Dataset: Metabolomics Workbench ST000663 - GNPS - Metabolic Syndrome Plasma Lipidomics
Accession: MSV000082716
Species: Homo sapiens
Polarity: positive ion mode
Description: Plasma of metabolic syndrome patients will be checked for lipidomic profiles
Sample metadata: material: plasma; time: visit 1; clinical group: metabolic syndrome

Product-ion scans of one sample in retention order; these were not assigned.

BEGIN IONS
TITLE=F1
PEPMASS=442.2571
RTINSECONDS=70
397.2001 100
263.1251 69
442.2529 30
119.0872 18
207.0972 9
425.2442 8
133.0643 7
135.0817 6
171.1109 6
129.0570 4
END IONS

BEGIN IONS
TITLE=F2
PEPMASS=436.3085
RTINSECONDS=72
427.7944 100
436.3077 89
133.0848 52
291.2348 40
419.3502 33
121.0672 20
419.3126 18
89.0586 17
419.2245 13
415.2634 13
377.1228 13
131.0711 12
85.1031 12
135.0783 10
127.1558 7
401.3075 4
364.7339 4
71.0864 4
END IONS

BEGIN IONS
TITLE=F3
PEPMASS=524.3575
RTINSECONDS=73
524.3649 100
515.8488 33
507.2409 29
395.0990 22
452.7856 18
186.0689 13
507.3654 10
133.0878 9
503.3083 7
121.0673 7
489.4092 5
451.1564 5
247.2123 3
71.0882 3
131.0727 2
57.0729 2
87.0451 2
147.0797 2
END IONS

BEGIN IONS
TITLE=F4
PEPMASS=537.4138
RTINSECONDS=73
537.4072 100
520.2317 63
483.3988 35
501.3924 33
397.2086 30
519.3922 27
466.3914 23
502.4006 21
520.4080 19
330.9195 19
519.4128 19
461.1789 18
338.0122 16
465.3907 14
406.3075 13
403.2097 13
340.2461 12
327.9679 12
END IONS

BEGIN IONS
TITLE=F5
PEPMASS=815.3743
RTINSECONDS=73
419.1819 100
815.3755 28
397.1973 4
END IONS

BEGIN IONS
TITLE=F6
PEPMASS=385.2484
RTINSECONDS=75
385.2471 100
59.0639 35
88.1120 9
368.2279 5
280.9749 5
265.1489 4
367.1981 4
125.0766 4
133.0656 3
251.2212 3
235.1439 3
368.2712 3
273.0860 2
119.0905 2
115.0561 2
251.1284 2
79.0566 1
265.1335 1
END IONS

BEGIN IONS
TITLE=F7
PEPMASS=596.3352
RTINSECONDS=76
596.3347 100
184.0729 49
550.1883 4
198.2222 2
END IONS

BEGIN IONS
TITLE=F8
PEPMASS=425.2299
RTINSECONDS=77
133.0645 100
425.2281 40
291.1524 32
85.0307 15
291.1700 14
177.1222 11
135.0824 10
60.0801 6
249.1029 4
233.1140 4
141.0901 3
END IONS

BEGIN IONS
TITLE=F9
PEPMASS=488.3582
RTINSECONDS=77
488.3523 100
471.3276 75
119.0860 57
415.2039 52
359.2047 48
471.2687 41
249.1128 19
165.0885 17
469.7339 16
277.2172 15
135.0840 15
281.1574 11
133.0668 11
129.0529 9
450.9186 9
233.1932 8
249.0989 8
121.0662 7
END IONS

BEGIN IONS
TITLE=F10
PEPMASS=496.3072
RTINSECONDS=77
184.0745 100
478.3221 56
477.3195 37
100.1113 29
185.0768 29
479.2069 28
273.0316 27
397.2064 25
186.0771 23
479.1892 19
83.0898 16
104.1084 13
279.1636 7
273.0185 7
END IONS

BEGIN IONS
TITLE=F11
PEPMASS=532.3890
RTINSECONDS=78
532.3921 100
515.3553 23
277.2171 7
233.1905 7
403.2267 5
262.1780 3
133.0858 3
244.1717 3
104.1076 2
177.1157 2
184.0740 2
520.3359 2
523.3439 2
315.1902 2
165.0895 1
521.3489 1
89.0616 1
484.2622 1
END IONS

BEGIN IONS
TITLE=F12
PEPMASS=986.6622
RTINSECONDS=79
986.6566 100
544.3343 22
542.3245 21
520.3408 15
543.3190 5
566.3265 3
566.3129 3
572.3242 2
969.6224 2
291.2360 2
184.0719 2
590.3323 1
572.3622 1
526.3364 1
317.2519 1
177.1133 1
133.0805 1
247.2043 1
END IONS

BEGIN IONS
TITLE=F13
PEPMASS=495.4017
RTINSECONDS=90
267.1584 100
285.1728 93
454.1708 78
431.3878 51
317.1880 44
361.2166 35
184.0758 33
460.3122 26
453.1758 26
121.1087 20
454.1447 20
375.1326 12
END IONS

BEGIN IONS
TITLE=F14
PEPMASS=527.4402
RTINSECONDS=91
527.4392 100
59.0647 21
468.2766 18
104.1070 12
349.1692 11
219.1812 9
497.7823 8
200.2365 7
59.0724 6
242.9105 4
86.0989 3
184.0663 3
328.2047 2
END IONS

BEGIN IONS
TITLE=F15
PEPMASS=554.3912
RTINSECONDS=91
496.3388 100
184.0731 45
478.3208 7
371.0993 6
365.2918 4
537.4009 4
END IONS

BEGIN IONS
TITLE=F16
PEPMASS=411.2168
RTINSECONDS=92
411.2130 100
149.0951 54
150.0259 32
263.1194 29
133.1016 28
119.0894 26
149.0264 16
221.1136 16
135.0805 14
277.1435 12
133.0641 11
59.0625 11
207.1084 10
107.0952 10
207.0990 7
71.0841 6
147.0785 6
199.1135 3
END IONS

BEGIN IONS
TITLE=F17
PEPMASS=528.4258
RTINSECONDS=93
528.4194 100
387.2890 81
88.1131 46
510.2972 40
469.2662 17
526.6516 11
339.2933 8
279.2279 8
511.4006 7
131.0882 7
510.3400 6
475.3711 6
313.2487 5
356.3038 5
526.7816 5
493.3906 5
356.2825 4
105.0701 3
END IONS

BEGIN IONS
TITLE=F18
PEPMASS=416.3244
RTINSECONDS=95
399.3038 100
416.3282 57
273.1609 54
272.1581 35
271.1541 12
171.1180 9
121.0648 9
399.2557 8
122.0692 7
165.0900 6
166.0943 5
293.2400 5
123.0717 4
210.1198 4
71.0895 4
119.0846 4
135.0947 3
167.0934 3
END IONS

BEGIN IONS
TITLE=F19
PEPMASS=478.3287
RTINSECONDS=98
478.3255 100
461.1843 23
436.1817 21
419.2519 13
229.0070 12
183.0457 8
337.2786 7
436.1566 7
165.0297 5
337.2647 5
86.0971 4
419.2685 4
461.2201 4
461.1996 4
184.0454 3
147.0200 3
163.0127 3
435.1739 3
END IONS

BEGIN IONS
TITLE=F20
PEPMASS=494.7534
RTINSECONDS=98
435.1689 100
477.2206 79
229.0040 60
183.0455 26
165.0331 20
271.0500 11
441.3406 8
477.4081 6
365.1650 5
104.1083 4
147.0202 3
184.0735 3
119.0858 3
END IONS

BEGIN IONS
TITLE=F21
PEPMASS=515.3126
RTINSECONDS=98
515.3140 100
478.3300 16
104.1074 13
485.7770 6
313.2755 5
240.1022 3
431.1887 3
162.9460 3
478.2644 3
184.0732 3
449.2054 3
419.1745 2
419.2587 2
475.2125 2
278.9352 1
192.9578 1
375.1580 1
437.1956 1
END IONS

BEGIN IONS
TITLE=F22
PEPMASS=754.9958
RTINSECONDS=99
754.9908 100
496.3410 85
518.3221 57
459.2494 16
478.3247 14
184.0729 10
497.3556 8
445.1358 4
104.1068 4
507.3272 4
END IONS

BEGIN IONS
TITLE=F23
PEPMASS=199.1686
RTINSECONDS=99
111.1194 100
69.0720 80
98.9654 52
157.9758 33
74.1001 15
126.9706 15
55.0571 9
97.0657 4
END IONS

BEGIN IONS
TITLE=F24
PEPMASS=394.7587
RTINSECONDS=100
394.7622 100
293.1828 79
377.3250 61
184.0736 42
311.1900 39
295.1927 27
240.0999 27
195.1213 18
295.2137 16
112.9921 13
192.9595 11
162.9470 10
334.2035 9
195.1295 8
236.9800 7
296.0639 7
136.9336 5
104.1101 5
END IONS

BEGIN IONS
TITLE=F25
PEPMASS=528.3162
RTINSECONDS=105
469.2886 100
528.3191 85
104.1071 12
425.2626 12
387.2864 10
339.2886 10
478.3239 5
510.2930 4
161.0180 4
345.2978 4
504.3436 3
END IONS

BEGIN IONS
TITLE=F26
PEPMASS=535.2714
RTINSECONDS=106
535.2654 100
59.0629 22
256.9708 3
255.1599 3
414.9607 2
477.2079 2
432.9633 2
433.1742 2
522.3505 2
407.7720 2
435.1636 1
518.2059 1
425.2738 1
408.2726 1
104.1085 1
229.0002 1
297.2468 1
517.3876 1
END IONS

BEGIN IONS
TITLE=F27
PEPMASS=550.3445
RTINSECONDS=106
550.3391 100
533.2892 70
184.0734 40
119.0855 31
237.1641 26
309.1306 8
297.1326 6
133.0651 6
279.1238 6
413.1943 5
235.1468 3
135.0807 3
END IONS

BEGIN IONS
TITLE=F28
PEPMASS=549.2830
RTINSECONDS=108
549.2853 100
59.0627 18
184.0727 11
504.3365 8
435.1740 6
297.1226 4
133.0684 3
519.2397 3
240.1087 3
520.2484 2
457.2093 2
337.1966 2
185.0769 2
489.2591 2
445.1688 1
104.1097 1
415.2216 1
86.0985 1
END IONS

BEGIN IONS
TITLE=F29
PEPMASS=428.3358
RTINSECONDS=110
271.1531 100
411.3130 98
428.3419 70
165.0899 27
121.0642 20
89.0596 6
133.0858 6
411.2070 5
85.1013 3
209.1128 3
141.1631 3
305.2586 3
71.0874 3
END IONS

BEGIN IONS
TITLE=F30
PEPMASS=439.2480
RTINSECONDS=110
319.1941 100
337.2045 21
379.2135 16
439.2467 13
263.1275 3
END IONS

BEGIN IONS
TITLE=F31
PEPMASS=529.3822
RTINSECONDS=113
470.2921 100
473.1299 29
469.2903 22
426.2694 11
104.1071 9
340.2918 9
488.2000 8
161.0176 5
346.2960 4
492.3446 4
425.2609 4
END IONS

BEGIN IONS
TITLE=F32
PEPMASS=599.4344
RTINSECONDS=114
319.1944 100
599.4338 54
337.2048 27
END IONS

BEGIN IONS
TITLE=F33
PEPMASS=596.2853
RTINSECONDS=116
579.1653 100
425.7613 82
596.2773 81
499.1024 51
555.1443 27
523.1136 19
499.0771 18
517.0932 12
493.2344 12
223.0496 10
565.8884 10
426.2606 8
104.1088 8
371.2144 8
565.8733 6
517.1157 6
445.1951 6
271.2069 4
END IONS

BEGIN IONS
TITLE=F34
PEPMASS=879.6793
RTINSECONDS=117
599.4319 100
319.1951 60
337.2051 19
879.6740 11
END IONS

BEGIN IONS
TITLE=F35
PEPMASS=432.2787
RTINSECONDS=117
415.2139 100
119.0850 40
415.2477 22
135.0801 21
129.0560 14
281.1571 7
432.2823 7
133.0675 6
281.1313 5
69.0356 4
END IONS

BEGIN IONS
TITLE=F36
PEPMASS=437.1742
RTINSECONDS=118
256.9622 100
319.1961 81
229.0089 50
337.1983 33
231.0044 22
381.1371 19
406.7978 13
165.0300 8
59.0602 8
229.9998 5
END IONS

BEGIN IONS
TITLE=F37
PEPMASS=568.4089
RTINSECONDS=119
510.3541 100
184.0730 16
568.4094 10
492.3427 10
104.1077 3
END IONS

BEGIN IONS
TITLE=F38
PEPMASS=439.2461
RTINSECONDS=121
319.1946 100
439.2474 54
337.2062 25
379.2168 20
135.0819 9
263.1285 8
207.1005 8
161.1327 6
133.0644 5
305.1738 5
119.0864 4
107.0857 3
END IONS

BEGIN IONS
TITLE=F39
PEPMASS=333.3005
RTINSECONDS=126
151.0984 100
257.2709 39
119.0827 21
89.0598 19
256.2628 15
189.1017 13
297.2317 12
282.0552 12
150.0603 12
149.0189 12
245.2158 11
213.0453 10
273.2193 8
224.0640 7
221.0910 7
57.0721 7
133.0937 5
119.0927 5
END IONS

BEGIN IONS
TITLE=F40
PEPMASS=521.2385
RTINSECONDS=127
465.1808 100
259.0136 40
504.2612 24
213.0527 24
195.0413 9
409.1169 8
447.1894 5
313.1231 5
401.1891 5
401.2176 5
448.1895 5
227.0463 4
147.0169 4
314.1223 4
477.2254 3
257.0555 3
112.9998 3
END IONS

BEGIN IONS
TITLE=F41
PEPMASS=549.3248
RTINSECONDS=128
532.2771 100
119.0860 35
120.0894 13
398.2037 10
263.1280 8
133.0648 7
264.1312 7
531.2747 6
412.1853 5
397.2027 4
END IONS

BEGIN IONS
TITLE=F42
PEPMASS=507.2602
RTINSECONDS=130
434.1571 100
490.2188 96
378.0948 86
377.0919 49
321.0297 26
433.1534 24
322.0322 21
147.0214 9
336.1823 9
280.1185 4
489.2166 4
223.0507 4
279.1136 4
272.2081 4
335.1732 3
END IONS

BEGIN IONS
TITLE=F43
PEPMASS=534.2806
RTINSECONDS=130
433.1522 100
534.2793 88
237.1654 53
517.2982 17
377.0959 17
279.1210 15
321.0350 15
120.0912 13
281.1482 9
119.0873 9
135.0778 8
184.0794 5
244.9986 5
131.0846 5
184.0720 4
195.1186 4
134.0717 4
478.2281 4
END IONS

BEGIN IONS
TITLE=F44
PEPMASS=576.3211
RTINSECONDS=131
576.3257 100
531.2730 39
88.1133 19
119.0864 18
263.1269 8
397.2025 6
133.0644 3
411.1743 2
307.1178 2
END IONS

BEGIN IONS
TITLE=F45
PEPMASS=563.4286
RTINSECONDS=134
563.4304 100
503.2045 22
504.2551 17
553.2511 10
283.1878 8
532.2795 8
503.2960 6
345.2078 5
503.2680 5
339.2497 5
521.2108 4
162.9545 4
503.3168 3
546.2537 3
412.2025 2
119.0859 2
528.4225 2
120.0932 2
END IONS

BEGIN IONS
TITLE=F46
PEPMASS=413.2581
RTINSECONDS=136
295.1954 100
353.2293 39
313.2076 31
331.2206 19
373.2226 10
313.2355 9
301.1384 5
END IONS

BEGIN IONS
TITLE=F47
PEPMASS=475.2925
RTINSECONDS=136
295.1949 100
313.2053 46
355.2163 32
373.2284 11
415.2355 5
331.2157 5
415.2644 3
END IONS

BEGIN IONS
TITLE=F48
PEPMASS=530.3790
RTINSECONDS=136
530.3791 100
471.2994 31
341.3047 10
347.3121 4
104.1056 1
131.0069 1
86.0970 1
427.2704 1
END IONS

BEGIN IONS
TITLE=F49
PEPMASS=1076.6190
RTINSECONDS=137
546.3542 100
1076.6155 34
819.5668 11
820.5486 8
487.2839 5
END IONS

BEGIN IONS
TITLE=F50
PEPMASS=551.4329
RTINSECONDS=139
534.2929 100
295.1929 61
551.4335 48
119.0854 41
237.1637 32
238.1677 29
313.2066 26
120.0898 15
309.1310 13
133.0657 13
298.1410 10
184.0737 9
134.0673 9
280.1266 7
185.0772 7
399.2219 6
310.1393 6
331.2093 5
END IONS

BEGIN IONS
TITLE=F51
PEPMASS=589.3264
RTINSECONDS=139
589.3217 100
59.0634 19
151.8653 3
119.0832 1
END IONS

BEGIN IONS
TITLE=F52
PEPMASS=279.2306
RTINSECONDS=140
98.9760 100
149.0237 70
158.9970 57
201.0465 42
159.0322 30
219.0554 17
177.0075 16
279.2329 12
177.0418 9
219.0184 9
116.9859 8
205.0846 5
219.0906 4
237.0637 4
121.0295 3
END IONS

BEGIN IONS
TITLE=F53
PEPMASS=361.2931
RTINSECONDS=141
361.2931 100
301.2159 11
163.0788 5
240.9817 4
287.2557 4
164.0826 4
240.9902 3
344.1919 3
259.0025 2
105.0411 2
99.0661 2
344.1605 2
319.0594 1
295.1875 1
256.9997 1
277.0059 1
END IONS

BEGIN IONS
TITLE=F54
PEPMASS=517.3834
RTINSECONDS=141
517.3893 100
461.1869 97
405.1153 48
237.1624 31
237.1476 19
239.1626 17
301.2194 12
223.0522 11
283.1173 9
193.0403 7
461.1667 6
369.1658 5
271.2025 4
241.0750 4
193.1030 4
END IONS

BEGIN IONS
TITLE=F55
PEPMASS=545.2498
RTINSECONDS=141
104.1071 100
515.3232 86
545.2523 50
341.3021 50
133.0635 50
162.9463 14
528.3463 12
459.2602 12
105.1135 6
END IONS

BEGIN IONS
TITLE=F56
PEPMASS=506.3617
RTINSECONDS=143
506.3569 100
377.0921 74
433.1532 59
489.2201 57
321.0256 31
147.0217 7
433.1736 6
244.9879 5
124.9983 4
447.2996 4
163.0157 4
86.0997 4
335.1815 4
271.2048 3
223.0635 3
57.0698 2
END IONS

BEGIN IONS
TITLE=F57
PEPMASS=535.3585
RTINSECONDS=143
535.3556 100
506.3601 34
524.3699 28
487.2832 22
490.3162 13
237.1617 12
104.1079 10
508.3222 9
238.1671 9
86.0982 8
119.0834 8
341.3074 6
181.0259 6
244.9448 4
432.9591 4
240.1038 4
462.1755 3
295.1922 2
END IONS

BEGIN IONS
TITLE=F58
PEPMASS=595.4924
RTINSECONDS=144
577.4800 100
595.4890 89
559.4703 52
560.4700 46
435.3460 21
391.3584 15
279.2314 14
405.3762 12
578.4775 8
578.5004 7
541.4625 6
316.1976 6
281.2507 5
577.4246 5
277.2116 4
403.3522 4
184.0739 4
412.3227 4
END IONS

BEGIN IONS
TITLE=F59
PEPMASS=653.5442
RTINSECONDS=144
653.5461 100
636.2857 16
636.3096 13
371.2260 11
59.0624 10
580.2283 10
524.3685 7
184.0717 6
593.5067 6
556.4447 4
524.3854 4
59.0728 4
635.4219 4
373.2238 3
337.2090 3
633.4462 2
547.3535 2
525.3606 2
END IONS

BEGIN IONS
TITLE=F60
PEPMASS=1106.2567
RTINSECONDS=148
1106.2568 100
104.1073 17
824.0023 10
823.4933 6
965.1254 6
541.2994 6
541.8010 4
546.3600 4
524.3792 3
524.3592 3
823.5468 3
965.1773 2
682.4434 2
682.9231 2
510.7802 2
1047.7415 2
1071.4038 2
682.4129 2
END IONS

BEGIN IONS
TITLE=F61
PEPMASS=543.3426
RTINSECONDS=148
543.3456 100
506.3619 16
104.1085 10
513.8070 8
341.3050 4
506.2934 3
459.2094 2
184.0754 2
162.9469 2
503.2445 2
477.2371 2
240.0975 2
447.2873 1
447.2129 1
471.3049 1
541.6015 1
86.0983 1
403.1957 1
END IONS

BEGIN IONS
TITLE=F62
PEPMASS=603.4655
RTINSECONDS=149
321.2108 100
603.4639 74
339.2216 34
END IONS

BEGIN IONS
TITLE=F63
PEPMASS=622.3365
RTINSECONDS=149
622.3384 100
506.2938 13
562.3142 11
447.2178 6
184.0738 5
104.1088 5
563.2966 3
503.2458 3
162.9471 3
459.2069 3
339.2353 2
321.2008 2
459.2261 2
477.2284 1
323.2277 1
282.0390 1
303.0780 1
86.0977 1
END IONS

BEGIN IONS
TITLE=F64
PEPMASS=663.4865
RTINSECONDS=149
321.2111 100
603.4659 91
339.2216 35
381.2309 7
663.4892 4
END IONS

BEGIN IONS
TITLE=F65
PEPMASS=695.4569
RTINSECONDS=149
695.4589 100
635.4572 90
635.4314 46
554.3367 35
678.3158 22
580.5406 17
321.2237 13
633.4396 11
554.3679 10
579.5417 8
635.5068 7
634.4364 7
512.4094 6
339.2294 4
184.0752 4
END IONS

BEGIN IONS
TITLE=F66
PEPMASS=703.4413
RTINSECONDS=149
703.4456 100
562.3212 19
644.3691 16
659.4122 11
510.7751 10
520.3758 8
659.4012 7
184.0767 6
611.4774 6
390.2088 5
372.1073 5
536.8554 4
390.7262 3
371.2353 3
419.1577 2
END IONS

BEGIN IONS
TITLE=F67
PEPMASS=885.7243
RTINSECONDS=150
603.4659 100
321.2101 44
885.7224 22
339.2216 15
END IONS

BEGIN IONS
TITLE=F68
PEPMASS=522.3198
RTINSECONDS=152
449.1320 100
459.2149 63
462.2350 59
491.7946 50
477.2303 49
322.2102 48
500.8056 43
184.0721 36
505.2386 30
506.3663 30
420.1886 27
379.0962 26
393.0696 22
435.1583 16
104.1084 16
378.0952 16
321.2140 14
505.1914 14
END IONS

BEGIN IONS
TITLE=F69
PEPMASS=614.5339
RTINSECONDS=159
281.2464 100
579.4945 80
317.2697 75
561.4905 48
299.2582 48
597.5048 43
263.2352 31
245.2251 16
485.2479 13
614.5299 10
279.2345 10
597.4861 10
597.3196 10
541.3052 9
280.2350 8
403.3621 8
298.2525 6
494.1650 5
END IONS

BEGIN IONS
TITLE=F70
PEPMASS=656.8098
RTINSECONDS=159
639.3102 100
583.2477 43
582.2435 11
527.1833 10
526.1856 5
637.3063 4
END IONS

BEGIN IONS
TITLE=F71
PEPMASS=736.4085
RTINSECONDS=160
736.4053 100
100.1134 12
706.2651 4
734.0539 3
83.0874 2
END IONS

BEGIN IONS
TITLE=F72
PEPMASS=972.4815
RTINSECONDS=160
637.3029 100
654.3292 26
972.4792 17
581.2406 16
END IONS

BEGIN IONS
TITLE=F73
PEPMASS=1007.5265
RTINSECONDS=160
637.3027 100
724.4099 58
654.3304 19
581.2409 16
1007.5206 12
88.1130 3
525.1803 3
END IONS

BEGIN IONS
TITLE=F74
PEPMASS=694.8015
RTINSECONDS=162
579.5330 100
637.3071 26
634.4389 17
686.2893 11
694.7991 11
581.2362 10
656.2742 5
665.2826 3
469.0918 3
END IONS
